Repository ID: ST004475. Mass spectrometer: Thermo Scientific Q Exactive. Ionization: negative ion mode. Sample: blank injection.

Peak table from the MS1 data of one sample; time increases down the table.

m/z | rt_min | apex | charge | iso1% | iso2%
121.039 | 6.26 | 4.7e4 | - | - | -
117.929 | 6.26 | 4.5e4 | - | - | -
166.014 | 6.26 | 4.3e4 | - | - | -
241.156 | 6.26 | 3.1e4 | - | - | -
225.062 | 6.26 | 2.5e4 | - | - | -
158.941 | 6.26 | 2.4e4 | - | - | -
115.007 | 6.26 | 2.3e4 | - | - | -
237.975 | 6.26 | 2.2e4 | - | - | -
129.031 | 6.26 | 2.0e4 | - | - | -
159.939 | 6.27 | 1.5e5 | - | - | -
235.974 | 6.27 | 5.4e4 | - | - | -
179.919 | 6.27 | 4.9e4 | - | - | -
161.936 | 6.27 | 4.7e4 | - | - | -
130.059 | 6.27 | 4.5e4 | - | - | -
183.005 | 6.27 | 4.1e4 | - | - | -
127.015 | 6.27 | 3.8e4 | - | - | -
82.003 | 6.27 | 3.5e4 | - | - | -
120.987 | 6.27 | 3.1e4 | - | - | -
86.997 | 6.27 | 2.5e4 | - | - | -
196.025 | 6.27 | 2.4e4 | - | - | -
540.912 | 6.27 | 2.4e4 | - | - | -
92.034 | 6.27 | 2.4e4 | - | - | -
474.940 | 6.27 | 2.3e4 | - | - | -
92.025 | 6.27 | 2.0e4 | - | - | -
104.983 | 6.27 | 2.0e4 | - | - | -
156.928 | 6.27 | 1.9e4 | - | - | -
127.897 | 6.28 | 2.3e5 | - | - | -
114.936 | 6.28 | 1.4e5 | - | - | -
158.989 | 6.28 | 1.1e5 | - | - | -
105.955 | 6.28 | 7.8e4 | - | - | -
145.971 | 6.28 | 4.7e4 | - | - | -
142.075 | 6.28 | 4.6e4 | - | - | -
142.925 | 6.28 | 4.1e4 | - | - | -
219.007 | 6.28 | 3.8e4 | - | - | -
201.983 | 6.28 | 3.5e4 | - | - | -
392.938 | 6.28 | 3.2e4 | - | - | -
123.035 | 6.28 | 3.0e4 | - | - | -
153.031 | 6.28 | 2.8e4 | - | - | -
83.050 | 6.28 | 2.8e4 | - | - | -
106.987 | 6.28 | 2.5e4 | - | - | -
163.987 | 6.28 | 2.2e4 | - | - | -
120.989 | 6.28 | 2.2e4 | - | - | -
115.021 | 6.28 | 1.8e4 | - | - | -
144.066 | 6.29 | 3.3e4 | - | - | -
177.092 | 6.29 | 2.8e4 | - | - | -
183.037 | 6.29 | 2.7e4 | - | - | -
121.073 | 6.29 | 2.6e4 | - | - | -
124.984 | 6.30 | 2.0e5 | - | - | -
200.023 | 6.30 | 3.5e4 | - | - | -
203.032 | 6.30 | 3.3e4 | - | - | -
125.043 | 6.30 | 3.0e4 | - | - | -
168.066 | 6.30 | 1.9e4 | - | - | -
88.998 | 6.30 | 1.9e4 | - | - | -
360.989 | 6.30 | 1.9e4 | - | - | -
286.974 | 6.31 | 1.3e5 | - | - | -
144.975 | 6.31 | 5.4e4 | - | - | -
158.082 | 6.31 | 3.8e4 | - | - | -
112.999 | 6.31 | 3.4e4 | - | - | -
182.893 | 6.31 | 2.3e4 | - | - | -
239.129 | 6.31 | 2.2e4 | - | - | -
165.067 | 6.31 | 2.0e4 | - | - | -
139.077 | 6.31 | 2.0e4 | - | - | -
167.016 | 6.32 | 6.7e4 | - | - | -
85.004 | 6.32 | 3.9e4 | - | - | -
204.970 | 6.33 | 1.1e5 | - | - | -
147.066 | 6.33 | 4.4e4 | - | - | -
160.061 | 6.33 | 2.5e4 | - | - | -
107.994 | 6.33 | 2.0e4 | - | - | -
168.013 | 6.34 | 1.3e5 | - | - | -
138.860 | 6.34 | 5.0e4 | - | - | -
183.992 | 6.34 | 3.0e4 | - | - | -
156.067 | 6.34 | 2.1e4 | - | - | -
215.010 | 6.34 | 2.0e4 | - | - | -
93.009 | 6.34 | 1.9e4 | - | - | -
352.946 | 6.35 | 8.7e4 | - | - | -
157.872 | 6.35 | 7.4e4 | - | - | -
122.025 | 6.35 | 5.9e4 | - | - | -
224.803 | 6.35 | 5.6e4 | - | - | -
238.969 | 6.35 | 4.9e4 | - | - | -
141.055 | 6.35 | 3.2e4 | - | - | -
139.015 | 6.35 | 2.3e4 | - | - | -
114.936 | 6.36 | 1.5e5 | - | - | -
177.077 | 6.36 | 9.6e4 | - | - | -
94.972 | 6.36 | 7.8e4 | - | - | -
116.044 | 6.36 | 6.3e4 | - | - | -
119.077 | 6.36 | 6.2e4 | - | - | -
213.015 | 6.36 | 5.0e4 | - | - | -
202.029 | 6.36 | 4.2e4 | - | - | -
275.150 | 6.36 | 2.4e4 | - | - | -
76.012 | 6.36 | 2.2e4 | - | - | -
89.051 | 6.36 | 2.0e4 | - | - | -
157.054 | 6.36 | 1.8e4 | - | - | -
92.975 | 6.37 | 2.0e5 | - | - | -
182.922 | 6.37 | 1.2e5 | - | - | -
136.862 | 6.37 | 9.4e4 | - | - | -
99.009 | 6.37 | 6.7e4 | - | - | -
146.054 | 6.37 | 3.3e4 | - | - | -
217.105 | 6.37 | 2.9e4 | - | - | -
344.958 | 6.37 | 2.4e4 | - | - | -
245.139 | 6.37 | 2.2e4 | - | - | -
146.908 | 6.38 | 1.6e5 | - | - | -
115.004 | 6.38 | 1.1e5 | - | - | -
130.051 | 6.38 | 5.3e4 | - | - | -
102.020 | 6.38 | 2.3e4 | - | - | -
204.970 | 6.39 | 1.3e5 | - | - | -
164.984 | 6.39 | 3.4e4 | - | - | -
96.009 | 6.39 | 2.4e4 | - | - | -
179.056 | 6.39 | 2.0e4 | - | - | -
148.906 | 6.40 | 7.7e4 | - | - | -
202.026 | 6.40 | 6.9e4 | - | - | -
105.955 | 6.40 | 6.4e4 | - | - | -
157.871 | 6.40 | 4.9e4 | - | - | -
158.072 | 6.40 | 4.1e4 | - | - | -
273.134 | 6.40 | 4.0e4 | - | - | -
149.046 | 6.40 | 3.4e4 | - | - | -
120.988 | 6.40 | 2.7e4 | - | - | -
112.015 | 6.40 | 2.4e4 | - | - | -
218.999 | 6.40 | 2.2e4 | - | - | -
155.874 | 6.41 | 2.3e5 | - | - | -
159.066 | 6.41 | 2.1e5 | 1 | 9 | -
215.092 | 6.41 | 8.6e4 | - | - | -
256.995 | 6.41 | 6.1e4 | - | - | -
172.958 | 6.41 | 4.0e4 | - | - | -
164.035 | 6.41 | 3.8e4 | - | - | -
172.106 | 6.41 | 2.3e4 | - | - | -
140.072 | 6.41 | 2.1e4 | - | - | -
139.077 | 6.41 | 1.9e4 | - | - | -
182.920 | 6.42 | 7.0e4 | - | - | -
203.092 | 6.42 | 6.4e4 | - | - | -
184.919 | 6.42 | 5.2e4 | - | - | -
121.039 | 6.42 | 4.9e4 | - | - | -
189.077 | 6.42 | 4.3e4 | - | - | -
110.025 | 6.42 | 3.5e4 | - | - | -
191.092 | 6.42 | 3.3e4 | - | - | -
169.050 | 6.42 | 2.7e4 | - | - | -
163.061 | 6.42 | 2.5e4 | - | - | -
100.926 | 6.42 | 2.5e4 | - | - | -
153.092 | 6.42 | 1.9e4 | - | - | -
99.926 | 6.43 | 2.2e5 | - | - | -
116.035 | 6.43 | 6.9e4 | - | - | -
201.077 | 6.43 | 6.7e4 | - | - | -
159.869 | 6.43 | 3.4e4 | - | - | -
262.955 | 6.43 | 2.9e4 | - | - | -
271.228 | 6.43 | 2.7e4 | - | - | -
153.017 | 6.43 | 2.2e4 | - | - | -
161.082 | 6.44 | 6.3e4 | - | - | -
158.910 | 6.44 | 2.2e4 | - | - | -
144.074 | 6.44 | 2.0e4 | - | - | -
154.942 | 6.44 | 1.9e4 | - | - | -
86.025 | 6.45 | 3.1e4 | - | - | -
163.988 | 6.45 | 1.9e4 | - | - | -
158.995 | 6.45 | 1.8e4 | - | - | -
220.996 | 6.46 | 7.0e4 | - | - | -
144.915 | 6.46 | 2.5e4 | - | - | -
86.025 | 6.46 | 2.4e4 | - | - | -
91.030 | 6.46 | 2.2e4 | - | - | -
246.981 | 6.47 | 2.3e5 | - | - | -
143.915 | 6.47 | 1.8e5 | - | - | -
259.119 | 6.47 | 9.7e4 | - | - | -
133.051 | 6.47 | 9.7e4 | - | - | -
163.908 | 6.47 | 2.1e4 | - | - | -
289.948 | 6.47 | 2.0e4 | - | - | -
140.036 | 6.47 | 2.0e4 | - | - | -
245.139 | 6.47 | 1.9e4 | - | - | -
118.994 | 6.48 | 5.9e4 | - | - | -
376.907 | 6.48 | 4.2e4 | - | - | -
574.993 | 6.48 | 2.2e4 | - | - | -
113.025 | 6.49 | 9.1e4 | - | - | -
88.004 | 6.49 | 6.5e4 | - | - | -
105.955 | 6.49 | 6.5e4 | - | - | -
146.046 | 6.49 | 5.3e4 | - | - | -
119.077 | 6.49 | 5.2e4 | - | - | -
216.901 | 6.49 | 2.9e4 | - | - | -
187.905 | 6.49 | 2.3e4 | - | - | -
137.905 | 6.49 | 2.0e4 | - | - | -
125.036 | 6.49 | 2.0e4 | - | - | -
128.035 | 6.50 | 1.9e5 | - | - | -
271.119 | 6.50 | 1.8e4 | - | - | -
123.036 | 6.51 | 1.9e4 | - | - | -
215.129 | 6.51 | 1.9e4 | - | - | -
400.868 | 6.52 | 5.0e4 | - | - | -
121.039 | 6.52 | 4.4e4 | - | - | -
122.025 | 6.52 | 4.1e4 | - | - | -
162.020 | 6.52 | 2.0e4 | - | - | -
247.938 | 6.52 | 1.9e4 | - | - | -
294.904 | 6.53 | 6.8e4 | - | - | -
201.113 | 6.53 | 6.5e4 | - | - | -
310.935 | 6.53 | 6.3e4 | - | - | -
334.896 | 6.53 | 5.4e4 | - | - | -
83.049 | 6.53 | 5.4e4 | - | - | -
181.014 | 6.53 | 5.4e4 | - | - | -
268.924 | 6.53 | 3.5e4 | - | - | -
440.886 | 6.53 | 3.1e4 | - | - | -
356.904 | 6.53 | 2.6e4 | - | - | -
179.035 | 6.53 | 2.4e4 | - | - | -
228.932 | 6.55 | 1.3e5 | - | - | -
100.986 | 6.57 | 3.7e4 | - | - | -
83.001 | 6.59 | 5.5e4 | - | - | -
121.039 | 6.59 | 3.7e4 | - | - | -
105.019 | 6.60 | 3.6e4 | - | - | -
134.895 | 6.60 | 2.9e4 | - | - | -
263.114 | 6.60 | 1.9e4 | - | - | -
321.155 | 6.60 | 1.8e4 | - | - | -
84.022 | 6.63 | 3.4e4 | - | - | -
229.108 | 6.63 | 3.0e4 | - | - | -
141.069 | 6.64 | 9.4e4 | - | - | -
166.023 | 6.64 | 2.8e4 | - | - | -
123.036 | 6.64 | 2.7e4 | - | - | -
122.025 | 6.66 | 3.5e4 | - | - | -
98.967 | 6.66 | 2.4e4 | - | - | -
141.041 | 6.66 | 1.9e4 | - | - | -
187.097 | 6.67 | 1.8e5 | 1 | 9 | -
484.850 | 6.68 | 2.1e4 | - | - | -
159.939 | 6.72 | 4.2e4 | - | - | -
122.025 | 6.72 | 3.1e4 | - | - | -
173.082 | 6.76 | 8.1e4 | - | - | -
219.087 | 6.76 | 4.6e4 | - | - | -
105.955 | 6.76 | 4.2e4 | - | - | -
78.919 | 6.76 | 2.6e4 | - | - | -
92.025 | 6.77 | 2.1e4 | - | - | -
115.004 | 6.79 | 2.1e5 | - | - | -
122.025 | 6.79 | 3.6e4 | - | - | -
118.005 | 6.80 | 2.6e4 | - | - | -
91.030 | 6.80 | 2.0e4 | - | - | -
161.936 | 6.80 | 1.9e4 | - | - | -
129.019 | 6.81 | 2.0e5 | - | - | -
114.936 | 6.83 | 9.5e4 | - | - | -
83.001 | 6.83 | 5.6e4 | - | - | -
157.872 | 6.83 | 2.0e4 | - | - | -
83.049 | 6.86 | 5.4e4 | - | - | -
119.077 | 6.86 | 4.5e4 | - | - | -
244.963 | 6.86 | 1.9e4 | - | - | -
105.955 | 6.88 | 4.0e4 | - | - | -
121.074 | 6.88 | 1.9e4 | - | - | -
119.077 | 6.89 | 4.0e4 | - | - | -
114.936 | 6.90 | 8.9e4 | - | - | -
187.107 | 6.90 | 2.3e4 | - | - | -
245.895 | 6.90 | 1.9e4 | - | - | -
122.025 | 6.92 | 3.3e4 | - | - | -
83.001 | 6.93 | 4.7e4 | - | - | -
83.050 | 6.93 | 4.1e4 | - | - | -
159.030 | 6.93 | 2.0e4 | - | - | -
115.004 | 6.94 | 2.1e5 | - | - | -
121.039 | 6.98 | 3.5e4 | - | - | -
105.955 | 7.00 | 3.7e4 | - | - | -
217.108 | 7.03 | 2.9e4 | - | - | -
168.013 | 7.06 | 4.7e4 | - | - | -
243.899 | 7.06 | 4.4e4 | - | - | -
157.872 | 7.06 | 2.1e4 | - | - | -
243.010 | 7.07 | 1.7e5 | - | - | -
270.942 | 7.07 | 1.1e5 | - | - | -
105.955 | 7.07 | 3.3e4 | - | - | -
123.036 | 7.07 | 3.0e4 | - | - | -
313.910 | 7.07 | 2.0e4 | - | - | -
118.994 | 7.09 | 4.6e4 | - | - | -
122.025 | 7.09 | 3.6e4 | - | - | -
88.988 | 7.11 | 1.8e4 | - | - | -
72.009 | 7.13 | 2.1e4 | - | - | -
181.135 | 7.17 | 4.0e4 | - | - | -
217.108 | 7.18 | 2.8e4 | - | - | -
105.955 | 7.19 | 4.4e4 | - | - | -
83.049 | 7.19 | 4.3e4 | - | - | -
121.039 | 7.19 | 3.6e4 | - | - | -
123.036 | 7.19 | 2.8e4 | - | - | -
167.016 | 7.20 | 2.4e4 | - | - | -
103.025 | 7.21 | 4.2e4 | - | - | -
165.038 | 7.25 | 1.6e5 | - | - | -
121.039 | 7.25 | 3.5e4 | - | - | -
164.042 | 7.26 | 7.7e4 | - | - | -
114.936 | 7.27 | 1.1e5 | - | - | -
145.014 | 7.27 | 3.2e4 | - | - | -
91.030 | 7.27 | 2.0e4 | - | - | -
122.025 | 7.28 | 3.7e4 | - | - | -
137.072 | 7.28 | 1.9e4 | - | - | -
140.962 | 7.29 | 1.3e5 | - | - | -
162.049 | 7.29 | 1.8e4 | - | - | -
123.035 | 7.32 | 2.3e4 | - | - | -
74.033 | 7.33 | 1.8e4 | - | - | -
105.961 | 7.36 | 4.3e4 | - | - | -
121.039 | 7.36 | 3.6e4 | - | - | -
118.994 | 7.37 | 4.7e4 | - | - | -
204.971 | 7.39 | 2.1e5 | - | - | -
83.001 | 7.39 | 5.2e4 | - | - | -
105.955 | 7.39 | 5.1e4 | - | - | -
339.200 | 7.39 | 1.9e4 | - | - | -
123.036 | 7.40 | 2.7e4 | - | - | -
121.039 | 7.41 | 3.0e4 | - | - | -
141.000 | 7.41 | 2.1e4 | - | - | -
105.955 | 7.42 | 4.2e4 | - | - | -
103.040 | 7.43 | 1.4e5 | - | - | -
206.950 | 7.43 | 2.3e4 | - | - | -
217.108 | 7.48 | 2.9e4 | - | - | -
156.060 | 7.48 | 1.8e4 | - | - | -
140.962 | 7.49 | 8.3e4 | - | - | -
121.039 | 7.49 | 3.4e4 | - | - | -
137.061 | 7.49 | 2.0e4 | - | - | -
331.176 | 7.49 | 1.8e4 | - | - | -
307.140 | 7.50 | 2.0e4 | - | - | -
217.108 | 7.53 | 2.9e4 | - | - | -
105.955 | 7.56 | 4.2e4 | - | - | -
118.023 | 7.57 | 4.5e4 | - | - | -
121.039 | 7.58 | 3.2e4 | - | - | -
140.963 | 7.60 | 5.6e4 | - | - | -
123.036 | 7.60 | 2.6e4 | - | - | -
103.040 | 7.62 | 1.5e5 | - | - | -
118.994 | 7.62 | 4.4e4 | - | - | -
105.955 | 7.62 | 4.4e4 | - | - | -
430.390 | 7.62 | 2.3e4 | - | - | -
121.039 | 7.63 | 3.5e4 | - | - | -
91.030 | 7.63 | 2.1e4 | - | - | -
176.984 | 7.64 | 3.4e4 | - | - | -
141.036 | 7.64 | 3.0e4 | - | - | -
207.945 | 7.66 | 4.0e4 | - | - | -
205.160 | 7.69 | 2.2e4 | - | - | -
188.939 | 7.71 | 6.5e4 | - | - | -
121.074 | 7.73 | 2.7e4 | - | - | -
105.955 | 7.74 | 4.6e4 | - | - | -
120.988 | 7.75 | 3.2e4 | - | - | -
275.114 | 7.76 | 2.3e4 | - | - | -
286.916 | 7.76 | 2.2e4 | - | - | -
122.025 | 7.77 | 3.1e4 | - | - | -
105.955 | 7.78 | 2.9e4 | - | - | -
103.040 | 7.79 | 1.4e5 | - | - | -
121.039 | 7.79 | 3.8e4 | - | - | -
158.127 | 7.82 | 1.9e4 | - | - | -
105.955 | 7.83 | 3.8e4 | - | - | -
123.036 | 7.85 | 2.9e4 | - | - | -
115.007 | 7.88 | 2.1e4 | - | - | -
123.035 | 7.89 | 2.7e4 | - | - | -
326.188 | 7.89 | 2.4e4 | - | - | -
105.955 | 7.90 | 3.8e4 | - | - | -
170.082 | 7.90 | 1.8e4 | - | - | -
141.069 | 7.91 | 5.1e4 | - | - | -
249.956 | 7.92 | 2.9e4 | - | - | -
168.067 | 7.92 | 1.8e4 | - | - | -
122.025 | 7.97 | 3.4e4 | - | - | -
121.039 | 7.97 | 3.3e4 | - | - | -
123.036 | 7.98 | 2.3e4 | - | - | -
186.104 | 8.02 | 1.6e5 | - | - | -
83.049 | 8.03 | 4.3e4 | - | - | -
141.055 | 8.03 | 2.9e4 | - | - | -
122.025 | 8.04 | 3.5e4 | - | - | -
123.035 | 8.04 | 2.6e4 | - | - | -
312.172 | 8.04 | 2.4e4 | - | - | -
141.000 | 8.04 | 2.1e4 | - | - | -
123.989 | 8.08 | 9.2e4 | - | - | -
121.039 | 8.08 | 4.1e4 | - | - | -
156.998 | 8.09 | 4.5e4 | - | - | -
157.872 | 8.09 | 3.6e4 | - | - | -
172.106 | 8.09 | 2.0e4 | - | - | -
331.176 | 8.10 | 2.0e4 | - | - | -
141.036 | 8.11 | 2.7e4 | - | - | -
220.945 | 8.13 | 2.4e4 | - | - | -
105.955 | 8.14 | 4.7e4 | - | - | -
83.049 | 8.15 | 6.1e4 | - | - | -
104.007 | 8.16 | 2.7e4 | - | - | -
139.015 | 8.19 | 1.8e4 | - | - | -
121.039 | 8.20 | 3.7e4 | - | - | -
277.129 | 8.23 | 5.8e4 | - | - | -
122.025 | 8.23 | 3.8e4 | - | - | -
123.036 | 8.23 | 2.4e4 | - | - | -
242.176 | 8.24 | 6.8e4 | - | - | -
105.955 | 8.24 | 5.4e4 | - | - | -
83.001 | 8.24 | 5.3e4 | - | - | -
121.039 | 8.24 | 3.5e4 | - | - | -
105.019 | 8.24 | 2.0e4 | - | - | -
204.971 | 8.27 | 1.9e5 | - | - | -
162.960 | 8.28 | 1.6e5 | - | - | -
105.955 | 8.29 | 5.1e4 | - | - | -
289.129 | 8.29 | 3.1e4 | - | - | -
122.025 | 8.30 | 3.7e4 | - | - | -
272.922 | 8.30 | 3.0e4 | - | - | -
244.906 | 8.30 | 2.1e4 | - | - | -
231.087 | 8.31 | 5.6e4 | - | - | -
233.103 | 8.31 | 5.5e4 | - | - | -
245.103 | 8.31 | 5.2e4 | - | - | -
121.073 | 8.31 | 2.0e4 | - | - | -
122.033 | 8.32 | 1.9e5 | 1 | 13 | -
171.958 | 8.32 | 1.8e5 | - | - | -
173.956 | 8.33 | 8.4e4 | - | - | -
122.025 | 8.33 | 3.7e4 | - | - | -
121.039 | 8.33 | 3.6e4 | - | - | -
335.171 | 8.33 | 2.2e4 | - | - | -
315.181 | 8.33 | 1.9e4 | - | - | -
143.035 | 8.34 | 3.5e4 | - | - | -
84.028 | 8.35 | 1.4e5 | - | - | -
96.977 | 8.35 | 2.0e4 | - | - | -
226.801 | 8.36 | 2.2e4 | - | - | -
120.988 | 8.36 | 2.1e4 | - | - | -
182.922 | 8.37 | 5.1e4 | - | - | -
283.029 | 8.37 | 1.9e4 | - | - | -
122.025 | 8.41 | 3.9e4 | - | - | -
184.919 | 8.42 | 2.7e4 | - | - | -
148.906 | 8.43 | 7.2e4 | - | - | -
123.036 | 8.43 | 2.9e4 | - | - | -
106.024 | 8.43 | 2.2e4 | - | - | -
347.171 | 8.43 | 1.9e4 | - | - | -
226.801 | 8.44 | 2.4e4 | - | - | -
105.955 | 8.45 | 7.0e4 | - | - | -
200.945 | 8.46 | 6.5e4 | - | - | -
